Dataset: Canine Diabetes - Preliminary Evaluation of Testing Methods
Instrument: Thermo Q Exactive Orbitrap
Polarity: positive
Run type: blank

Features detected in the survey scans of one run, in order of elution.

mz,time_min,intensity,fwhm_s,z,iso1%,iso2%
174.9844,0.70,1.3e5,3,-,-,-
234.9509,0.70,1.3e5,2,-,-,-
142.9615,0.70,1.2e5,5,-,-,-
136.9814,0.70,8.4e4,2,-,-,-
126.0272,0.70,8.0e4,3,-,-,-
111.0201,0.70,7.5e4,3,-,-,-
110.0202,0.70,7.2e4,5,-,-,-
207.9847,0.70,6.8e4,3,-,-,-
216.9615,0.70,6.4e4,3,-,-,-
334.8976,0.70,6.2e4,2,-,-,-
199.9960,0.70,2.4e5,3,-,-,-
184.9689,0.70,1.1e5,4,-,-,-
236.9375,0.70,9.3e4,3,-,-,-
100.5099,0.70,6.1e4,6,-,-,-
217.9590,0.71,1.0e5,3,-,-,-
134.0446,0.71,1.4e5,4,-,-,-
203.0520,0.71,8.6e4,3,-,-,-
106.0862,0.71,7.8e4,2,-,-,-
158.9716,0.73,6.1e4,237,-,-,-
139.5309,0.73,7.0e4,2,-,-,-
172.9566,0.74,1.9e5,26,-,-,-
149.9401,0.74,1.6e5,234,-,-,-
174.9528,0.74,6.6e4,21,-,-,-
131.9296,0.74,1.2e5,84,-,-,-
121.0718,0.75,2.6e5,2,-,-,-
142.9616,0.75,1.2e5,8,-,-,-
203.0334,0.75,9.6e4,12,-,-,-
142.9772,0.75,8.5e4,6,-,-,-
148.0601,0.75,6.4e4,2,-,-,-
151.9825,0.75,6.1e4,3,-,-,-
177.0067,0.78,8.0e4,2,-,-,-
95.5229,0.78,8.0e4,2,-,-,-
90.0914,0.78,9.5e4,2,-,-,-
141.9777,0.80,9.3e4,5,-,-,-
113.0317,0.81,6.3e4,2,-,-,-
116.0705,0.84,2.7e5,31,-,-,-
142.9614,0.85,1.3e5,3,-,-,-
142.9615,0.91,1.4e5,4,-,-,-
142.9615,0.93,1.4e5,2,-,-,-
127.0721,0.93,3.8e5,2,-,-,-
140.0427,0.97,1.1e5,3,-,-,-
127.0752,0.99,1.8e5,185,-,-,-
126.0271,1.03,1.2e5,19,-,-,-
142.9616,1.09,1.4e5,10,-,-,-
74.0965,1.13,7.2e4,5,-,-,-
142.9615,1.15,1.3e5,4,-,-,-
142.9614,1.18,1.2e5,1,-,-,-
142.9613,1.20,1.4e5,3,-,-,-
115.0284,1.20,8.5e4,3,-,-,-
142.9616,1.29,1.2e5,5,-,-,-
90.5481,1.31,6.1e4,15,-,-,-
141.9775,1.32,1.0e5,172,-,-,-
142.9616,1.33,1.3e5,5,-,-,-
116.1069,1.33,9.5e4,5,-,-,-
142.9614,1.39,1.3e5,3,-,-,-
142.9616,1.47,1.3e5,6,-,-,-
81.0142,1.49,1.0e5,318,-,-,-
129.0548,1.55,1.4e5,97,-,-,-
142.9616,1.58,1.2e5,5,-,-,-
171.0135,1.58,7.4e4,3,-,-,-
142.9616,1.61,1.2e5,3,-,-,-
142.9616,1.66,1.3e5,8,-,-,-
89.0710,1.71,6.7e4,4,-,-,-
130.0497,1.78,1.4e5,5,-,-,-
142.9616,1.91,1.2e5,10,-,-,-
142.9614,1.93,1.1e5,2,-,-,-
142.9616,2.04,1.2e5,11,-,-,-
116.0525,2.06,1.6e5,341,-,-,-
142.9615,2.14,1.2e5,4,-,-,-
123.0440,2.20,9.4e4,341,-,-,-
142.9615,2.21,1.2e5,3,-,-,-
84.0808,2.26,2.0e5,5,1,10,-
142.9615,2.30,1.2e5,3,-,-,-
142.9613,2.31,1.2e5,2,-,-,-
142.9615,2.37,1.2e5,2,-,-,-
142.9615,2.42,1.2e5,3,-,-,-
142.9613,2.44,1.2e5,1,-,-,-
142.9611,2.46,1.2e5,2,-,-,-
142.9615,2.50,1.2e5,3,-,-,-
116.9472,2.50,8.4e4,296,-,-,-
142.9617,2.53,1.2e5,12,-,-,-
89.0345,2.67,2.3e5,357,-,-,-
142.9615,2.72,1.3e5,2,-,-,-
142.9616,2.82,1.2e5,6,-,-,-
142.9615,2.92,1.1e5,5,-,-,-
142.9616,2.94,1.1e5,3,1,17,-
142.9616,3.08,1.3e5,9,-,-,-
142.9614,3.16,1.1e5,2,-,-,-
113.0232,3.17,1.3e5,334,-,-,-
142.9614,3.18,9.9e4,1,-,-,-
142.9613,3.20,1.0e5,2,-,-,-
129.0546,3.22,9.5e4,9,-,-,-
142.9615,3.23,1.1e5,2,-,-,-
135.9452,3.25,2.3e5,330,-,-,-
153.9555,3.25,1.1e5,300,-,-,-
129.0545,3.25,8.6e4,2,-,-,-
142.9615,3.27,1.1e5,3,-,-,-
129.0544,3.29,8.4e4,2,-,-,-
142.9616,3.31,1.1e5,3,-,-,-
129.0547,3.33,8.4e4,6,-,-,-
142.9616,3.34,1.1e5,1,-,-,-
142.9616,3.36,1.1e5,1,-,-,-
142.9616,3.37,1.2e5,2,-,-,-
142.9614,3.41,1.0e5,1,-,-,-
129.0541,3.42,8.2e4,2,-,-,-
142.9613,3.45,1.2e5,2,-,-,-
129.0545,3.45,8.5e4,3,-,-,-
142.9613,3.46,1.2e5,3,-,-,-
129.0540,3.49,8.0e4,1,-,-,-
142.9617,3.51,1.1e5,3,-,-,-
142.9616,3.52,1.0e5,8,-,-,-
129.0546,3.53,9.6e4,4,-,-,-
129.0545,3.57,8.5e4,1,-,-,-
129.0543,3.59,8.3e4,4,-,-,-
129.0544,3.64,8.4e4,3,-,-,-
142.9616,3.67,1.1e5,3,-,-,-
142.9615,3.69,1.0e5,1,1,14,-
142.9613,3.71,1.1e5,1,-,-,-
142.9613,3.75,1.1e5,2,-,-,-
129.0543,3.75,9.0e4,6,-,-,-
93.0153,3.77,1.0e5,271,-,-,-
142.9614,3.77,9.7e4,2,-,-,-
142.9616,3.81,1.1e5,1,-,-,-
129.0543,3.82,8.1e4,4,-,-,-
142.9615,3.83,1.1e5,2,-,-,-
129.0543,3.85,7.9e4,4,-,-,-
142.9610,3.86,1.1e5,2,-,-,-
142.9616,3.89,1.1e5,6,-,-,-
129.0543,3.91,9.0e4,4,-,-,-
163.9399,3.95,8.4e4,300,-,-,-
142.9616,3.98,1.1e5,5,-,-,-
129.0540,3.99,8.2e4,2,-,-,-
129.0543,4.05,7.7e4,3,-,-,-
129.0541,4.07,7.9e4,3,-,-,-
142.9617,4.12,1.1e5,8,-,-,-
129.0544,4.14,7.7e4,4,-,-,-
129.0538,4.16,7.0e4,1,-,-,-
173.0781,4.21,2.5e5,6,1,7,-
129.0542,4.21,7.9e4,5,-,-,-
142.9616,4.22,1.1e5,4,-,-,-
151.0962,4.22,8.8e4,6,-,-,-
142.9616,4.27,1.1e5,3,-,-,-
129.0545,4.27,7.5e4,2,-,-,-
129.0538,4.33,7.1e4,5,-,-,-
141.9776,4.34,9.0e4,145,-,-,-
142.9616,4.38,1.2e5,6,-,-,-
129.0543,4.38,7.8e4,4,-,-,-
129.0540,4.42,7.7e4,1,-,-,-
129.0542,4.48,7.8e4,3,-,-,-
142.9618,4.51,1.1e5,9,-,-,-
129.0537,4.51,7.9e4,3,-,-,-
115.9700,4.54,6.3e4,224,-,-,-
142.9614,4.57,9.8e4,2,-,-,-
129.0538,4.58,7.7e4,8,-,-,-
142.9618,4.62,1.1e5,6,-,-,-
105.0032,4.65,3.1e5,253,-,-,-
146.9372,4.67,1.1e5,257,-,-,-
134.9867,4.68,2.7e5,257,-,-,-
142.9617,4.68,1.0e5,10,-,-,-
129.0539,4.68,7.3e4,9,-,-,-
144.9609,4.69,1.4e5,237,-,-,-
125.0024,4.71,2.8e5,257,-,-,-
134.9576,4.72,8.9e4,256,-,-,-
187.9638,4.72,1.1e5,302,-,-,-
126.9980,4.74,4.3e5,257,-,-,-
152.9971,4.74,2.4e5,256,-,-,-
164.9478,4.76,2.2e5,256,-,-,-
129.0542,4.76,7.3e4,6,-,-,-
129.0539,4.79,6.9e4,3,-,-,-
142.9617,4.82,9.9e4,4,-,-,-
129.0538,4.83,8.0e4,4,-,-,-
144.9918,4.88,1.9e5,335,-,-,-
129.0537,4.89,7.5e4,7,-,-,-
106.9918,4.90,2.3e5,263,-,-,-
200.9467,4.90,7.6e4,213,-,-,-
86.9927,4.90,1.1e5,251,-,-,-
142.9617,4.91,1.0e5,3,-,-,-
97.0076,4.91,1.9e5,257,-,-,-
142.9615,4.93,9.1e4,2,-,-,-
142.9614,4.96,1.0e5,2,-,-,-
164.9703,4.96,1.0e5,220,-,-,-
129.0543,4.96,7.2e4,5,-,-,-
142.9617,4.98,9.5e4,5,-,-,-
129.0541,4.99,7.8e4,2,-,-,-
129.0531,5.01,7.1e4,6,-,-,-
200.9719,5.04,1.4e5,322,-,-,-
142.9617,5.07,1.1e5,6,-,-,-
138.9912,5.13,8.4e4,197,-,-,-
129.0542,5.15,8.0e4,10,-,-,-
142.9616,5.17,1.1e5,2,-,-,-
129.0535,5.21,6.7e4,7,-,-,-
142.9616,5.22,9.9e4,3,-,-,-
106.9630,5.22,9.3e4,211,-,-,-
142.9618,5.25,9.9e4,5,-,-,-
166.9860,5.25,3.0e5,198,-,-,-
121.0719,5.25,1.8e5,231,-,-,-
163.0027,5.26,9.4e4,217,-,-,-
99.0032,5.26,3.7e5,258,-,-,-
129.0535,5.29,6.6e4,11,-,-,-
142.9616,5.34,9.8e4,4,-,-,-
